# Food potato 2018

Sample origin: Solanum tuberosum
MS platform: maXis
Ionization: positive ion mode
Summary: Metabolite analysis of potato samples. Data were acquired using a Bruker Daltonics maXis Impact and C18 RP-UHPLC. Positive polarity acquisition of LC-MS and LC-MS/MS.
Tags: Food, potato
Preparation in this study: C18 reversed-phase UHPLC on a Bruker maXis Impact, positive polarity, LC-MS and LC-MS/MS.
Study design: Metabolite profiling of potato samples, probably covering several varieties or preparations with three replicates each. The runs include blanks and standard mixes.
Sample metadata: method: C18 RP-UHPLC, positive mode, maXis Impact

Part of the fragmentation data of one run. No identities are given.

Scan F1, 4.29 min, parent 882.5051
880.486[30]; 882.505[999]

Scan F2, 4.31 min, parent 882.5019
116.067[17]; 129.051[11]; 129.099[10]; 136.074[16]; 147.041[9]; 147.061[16]; 187.140[9]; 215.131[7]; 217.124[10]; 253.187[7]; 271.194[7]; 880.490[30]; 882.504[999]

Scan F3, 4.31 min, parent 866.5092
86.095[7]; 116.067[14]; 129.098[6]; 136.072[9]; 187.139[8]; 864.156[6]; 864.495[29]; 866.509[999]

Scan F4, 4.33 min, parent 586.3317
85.026[241]; 95.083[53]; 97.026[97]; 109.026[58]; 109.100[53]; 111.113[42]; 121.097[55]; 123.114[52]; 125.093[52]; 127.036[225]; 135.112[93]; 139.109[98]; 143.103[37]; 145.046[452]; 146.049[35]; 149.126[43]; 153.123[83]; 157.117[56]; 163.055[124]; 171.137[48]; 191.175[470]; 192.179[108]; 209.185[723]; 210.192[62]; 216.120[48]; 227.195[999]; 228.198[138]; 365.104[40]

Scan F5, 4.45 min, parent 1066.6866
70.064[48]; 86.095[108]; 116.068[404]; 136.073[80]; 143.115[59]; 187.140[157]; 217.128[75]; 245.123[77]; 263.133[67]; 360.185[53]; 1032.414[49]; 1032.665[51]; 1036.420[54]; 1036.670[88]; 1036.920[97]; 1037.167[85]; 1037.417[70]; 1058.186[48]; 1058.437[60]; 1058.684[51]; 1060.684[77]; 1060.933[108]; 1061.182[87]; 1061.435[65]; 1061.681[44]; 1064.934[432]; 1065.184[999]; 1066.688[132]

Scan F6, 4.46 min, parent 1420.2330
86.095[27]; 116.067[105]; 120.076[26]; 129.099[27]; 187.139[42]; 217.129[80]; 245.123[122]; 263.132[45]; 332.155[27]; 360.184[102]; 447.213[40]; 1065.185[43]; 1065.433[43]; 1065.685[44]; 1065.944[23]; 1381.209[33]; 1381.561[51]; 1381.890[67]; 1382.218[62]; 1382.548[51]; 1382.884[26]; 1383.215[37]; 1405.595[24]; 1413.909[45]; 1414.241[46]; 1414.576[39]; 1414.904[33]; 1420.239[999]

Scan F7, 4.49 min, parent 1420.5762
116.070[124]; 129.099[58]; 136.072[37]; 187.139[99]; 217.131[83]; 245.121[229]; 246.129[45]; 257.192[57]; 263.134[51]; 360.183[197]; 361.185[51]; 447.217[63]; 1065.177[75]; 1065.428[44]; 1065.699[76]; 1376.552[55]; 1381.226[36]; 1381.533[91]; 1381.879[68]; 1382.213[93]; 1382.553[109]; 1382.889[42]; 1405.559[35]; 1413.895[55]; 1414.215[51]; 1414.572[64]; 1414.894[73]; 1420.574[999]

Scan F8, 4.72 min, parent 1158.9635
86.095[409]; 116.068[999]; 117.071[100]; 120.078[156]; 136.072[308]; 143.115[94]; 187.139[159]; 215.135[75]; 229.150[570]; 230.152[57]; 237.117[91]; 254.143[45]; 1140.706[43]; 1141.203[49]; 1145.209[68]; 1145.476[58]; 1145.710[52]; 1145.961[69]; 1149.719[61]; 1149.961[72]; 1150.222[55]; 1150.458[70]; 1154.225[78]; 1154.464[82]; 1154.717[156]; 1154.966[113]; 1155.212[116]; 1158.963[77]

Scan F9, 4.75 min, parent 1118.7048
86.095[247]; 116.068[999]; 117.070[68]; 120.078[162]; 136.073[218]; 143.114[61]; 187.140[178]; 229.150[425]; 1085.684[62]; 1097.448[61]; 1097.949[58]; 1104.698[112]; 1104.952[100]; 1105.194[113]; 1105.445[119]; 1105.697[82]; 1105.951[55]; 1109.448[57]; 1109.698[89]; 1113.454[94]; 1113.701[187]; 1113.952[251]; 1114.201[252]; 1114.452[225]; 1114.703[138]; 1114.956[92]; 1115.207[71]; 1118.703[218]

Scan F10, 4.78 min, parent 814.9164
86.095[185]; 118.083[189]; 120.078[892]; 136.073[216]; 165.100[179]; 183.106[229]; 185.161[242]; 213.156[182]; 229.113[999]; 241.077[260]; 244.089[258]; 247.124[251]; 258.101[305]; 276.129[882]; 326.166[434]; 327.195[230]; 357.168[503]; 358.131[280]; 375.182[419]; 405.169[397]; 425.232[246]; 456.236[225]; 522.246[328]; 538.316[182]; 553.253[207]; 570.276[498]; 627.829[179]; 635.330[186]

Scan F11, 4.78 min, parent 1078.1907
70.065[40]; 74.060[45]; 86.095[204]; 116.068[999]; 117.070[70]; 120.078[210]; 136.072[241]; 143.115[62]; 177.097[95]; 187.141[166]; 205.092[64]; 215.133[57]; 229.150[376]; 230.152[50]; 237.118[111]; 1044.923[41]; 1048.928[73]; 1049.181[75]; 1049.428[125]; 1049.683[84]; 1049.926[73]; 1070.429[43]; 1070.692[49]; 1070.944[43]; 1073.443[44]; 1073.685[61]; 1073.937[46]; 1078.192[720]

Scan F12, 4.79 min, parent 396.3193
396.318[999]

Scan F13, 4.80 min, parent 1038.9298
86.095[92]; 116.067[625]; 120.078[634]; 121.082[86]; 129.100[74]; 136.072[218]; 143.115[57]; 177.098[999]; 178.101[105]; 187.139[113]; 205.093[324]; 206.096[57]; 229.149[313]; 234.140[104]; 237.117[256]; 260.134[54]; 265.114[65]; 288.128[98]; 306.137[182]; 307.143[47]; 352.144[41]; 362.231[60]; 423.193[47]; 451.186[53]; 1005.654[51]; 1034.173[46]; 1034.924[47]; 1038.928[290]

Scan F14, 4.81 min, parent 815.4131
86.094[157]; 116.068[533]; 120.078[999]; 121.083[93]; 129.100[114]; 136.070[265]; 171.072[54]; 176.104[175]; 177.099[250]; 187.142[126]; 189.082[53]; 216.090[58]; 221.122[143]; 222.124[55]; 229.111[79]; 229.150[112]; 234.139[72]; 237.118[251]; 238.123[68]; 247.122[58]; 249.117[94]; 251.101[70]; 276.126[85]; 326.162[53]; 362.233[61]

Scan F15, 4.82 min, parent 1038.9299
86.094[80]; 116.068[488]; 120.078[606]; 121.081[52]; 129.098[60]; 136.072[205]; 143.114[67]; 177.099[999]; 178.102[115]; 187.141[95]; 205.092[365]; 215.132[57]; 229.150[192]; 230.155[65]; 234.138[155]; 237.118[206]; 260.139[37]; 265.115[48]; 288.128[74]; 306.138[176]; 352.142[45]; 362.237[59]; 423.197[43]; 451.185[41]; 475.312[40]; 1034.420[52]; 1034.690[37]; 1038.924[138]

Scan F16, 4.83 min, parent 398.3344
119.046[110]; 396.328[46]; 398.334[999]

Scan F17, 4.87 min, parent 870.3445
116.069[82]; 120.077[62]; 136.073[37]; 216.116[22]; 868.489[999]

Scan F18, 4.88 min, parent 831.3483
70.064[44]; 86.094[152]; 116.068[590]; 120.078[960]; 121.082[99]; 129.099[157]; 136.073[291]; 143.115[53]; 177.098[999]; 178.104[135]; 186.089[38]; 187.140[162]; 192.097[55]; 205.093[182]; 217.077[54]; 219.110[51]; 223.099[40]; 229.148[152]; 234.138[146]; 237.118[517]; 238.124[63]; 257.189[48]; 265.111[118]; 272.155[40]; 284.141[39]; 288.129[46]; 362.231[41]; 423.198[59]

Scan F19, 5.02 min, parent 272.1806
83.084[33]; 95.085[53]; 107.082[72]; 109.099[314]; 111.077[107]; 119.082[35]; 121.099[41]; 123.113[47]; 125.092[95]; 135.079[113]; 135.111[36]; 137.092[190]; 139.072[340]; 149.129[312]; 150.133[38]; 151.104[33]; 151.145[313]; 152.147[38]; 153.086[81]; 167.140[185]; 175.143[28]; 177.123[44]; 191.139[85]; 193.155[96]; 195.134[999]; 196.134[109]; 199.093[50]; 255.152[59]

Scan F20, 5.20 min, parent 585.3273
81.068[28]; 102.089[28]; 115.036[33]; 123.113[210]; 124.116[40]; 159.062[156]; 160.065[25]; 176.087[21]; 202.102[158]; 216.118[999]; 217.122[95]; 242.136[36]; 298.205[27]; 324.209[139]; 371.211[373]; 372.211[112]; 397.224[24]; 416.221[20]; 558.007[35]; 585.329[313]

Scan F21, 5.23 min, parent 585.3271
123.114[75]; 159.063[116]; 176.090[44]; 216.119[999]; 217.121[51]; 242.135[68]; 243.142[36]; 371.209[56]; 557.999[75]; 585.329[148]

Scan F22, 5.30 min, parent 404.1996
69.033[36]; 83.048[35]; 85.027[43]; 91.052[45]; 93.068[191]; 99.041[34]; 103.037[22]; 105.067[999]; 106.071[77]; 111.041[100]; 119.047[241]; 121.062[903]; 122.065[83]; 129.051[135]; 147.062[76]

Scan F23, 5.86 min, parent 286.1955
95.083[66]; 107.084[55]; 109.063[33]; 109.098[219]; 111.079[73]; 123.114[31]; 125.093[88]; 133.095[26]; 135.078[167]; 135.117[39]; 136.080[47]; 137.094[212]; 139.072[278]; 140.074[25]; 149.129[326]; 150.132[32]; 151.144[323]; 153.088[55]; 163.072[43]; 167.141[227]; 175.144[49]; 177.125[85]; 191.138[89]; 193.153[131]; 195.134[999]; 196.137[86]; 209.154[30]; 269.169[63]

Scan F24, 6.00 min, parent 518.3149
104.104[249]; 124.998[72]; 184.070[999]; 185.073[51]; 258.106[28]; 335.254[45]; 460.205[23]; 500.308[43]; 518.315[213]

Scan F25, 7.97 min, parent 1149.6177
162.074[82]; 261.034[102]; 298.271[25]; 552.494[999]; 553.497[327]; 554.502[57]; 598.132[102]; 599.137[25]; 1149.617[118]

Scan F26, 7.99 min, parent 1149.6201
162.074[87]; 261.034[99]; 298.271[26]; 552.494[999]; 553.498[321]; 554.501[76]; 598.133[113]; 599.137[23]; 1149.616[123]

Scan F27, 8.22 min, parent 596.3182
84.043[32]; 98.059[33]; 109.027[33]; 126.053[310]; 138.052[999]; 139.057[118]; 144.064[339]; 147.114[47]; 168.064[315]; 186.074[282]; 204.083[325]; 245.228[40]; 261.030[80]; 262.248[92]; 263.244[50]; 280.260[224]; 298.273[174]; 299.273[44]; 534.485[66]; 552.493[968]; 553.499[444]; 554.502[111]

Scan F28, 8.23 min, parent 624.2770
393.967[21]; 475.989[21]; 477.986[38]; 540.001[101]; 558.012[32]; 622.024[999]

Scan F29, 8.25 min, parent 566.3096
119.084[42]; 144.062[54]; 162.075[279]; 163.056[49]; 245.227[55]; 261.037[92]; 262.250[999]; 263.251[248]; 296.257[46]; 350.305[68]; 368.347[49]; 486.457[49]; 516.471[393]; 517.480[112]; 534.479[49]

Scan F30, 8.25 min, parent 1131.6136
162.074[149]; 245.223[21]; 261.035[210]; 262.250[222]; 263.254[45]; 516.473[435]; 517.477[142]; 518.481[29]; 534.484[999]; 535.488[393]; 536.489[80]; 598.134[232]; 599.136[54]; 776.502[53]; 777.505[25]; 952.533[98]; 953.536[41]; 1131.607[172]

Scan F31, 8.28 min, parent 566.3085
144.063[119]; 162.075[300]; 245.226[76]; 261.032[112]; 262.249[999]; 263.253[258]; 516.470[321]; 517.481[51]; 534.481[100]

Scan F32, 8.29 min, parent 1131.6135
162.075[144]; 245.221[27]; 261.034[204]; 262.251[236]; 263.256[40]; 516.474[454]; 517.475[146]; 518.481[31]; 534.484[999]; 535.488[343]; 536.492[64]; 598.134[221]; 599.137[62]; 776.502[49]; 777.508[32]; 952.532[98]; 953.532[48]; 1131.610[171]

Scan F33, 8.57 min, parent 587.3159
96.045[55]; 109.026[52]; 126.053[217]; 138.053[773]; 144.064[305]; 168.066[266]; 186.073[134]; 204.083[101]; 262.251[999]; 263.255[245]; 296.259[71]; 498.467[56]; 516.476[326]; 517.476[106]; 534.495[82]; 558.007[103]

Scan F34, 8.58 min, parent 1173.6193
126.052[26]; 138.053[51]; 168.064[40]; 186.075[57]; 204.084[159]; 262.251[122]; 263.252[23]; 516.474[321]; 517.479[98]; 518.482[20]; 534.485[999]; 535.488[347]; 536.491[68]; 776.507[37]; 952.532[71]; 953.536[40]

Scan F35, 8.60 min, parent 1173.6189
126.053[31]; 138.054[54]; 168.063[34]; 186.074[53]; 204.084[166]; 262.250[145]; 263.252[21]; 516.475[342]; 517.477[123]; 518.482[24]; 534.485[999]; 535.488[377]; 536.492[61]; 776.498[39]; 952.531[80]; 953.539[41]

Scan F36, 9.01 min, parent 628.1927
73.047[47]; 149.042[63]; 167.054[71]; 207.033[84]; 223.062[635]; 224.062[147]; 225.042[253]; 266.997[103]; 281.050[139]; 282.048[46]; 285.007[352]; 286.008[121]; 287.005[57]; 297.082[86]; 299.060[561]; 300.060[149]; 301.058[82]; 341.015[74]; 355.068[999]; 356.069[333]; 357.067[173]; 359.027[283]; 360.027[87]; 371.098[212]; 372.101[77]; 373.080[68]; 429.087[94]; 430.086[45]

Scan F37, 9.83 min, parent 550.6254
365.106[34]; 550.627[999]
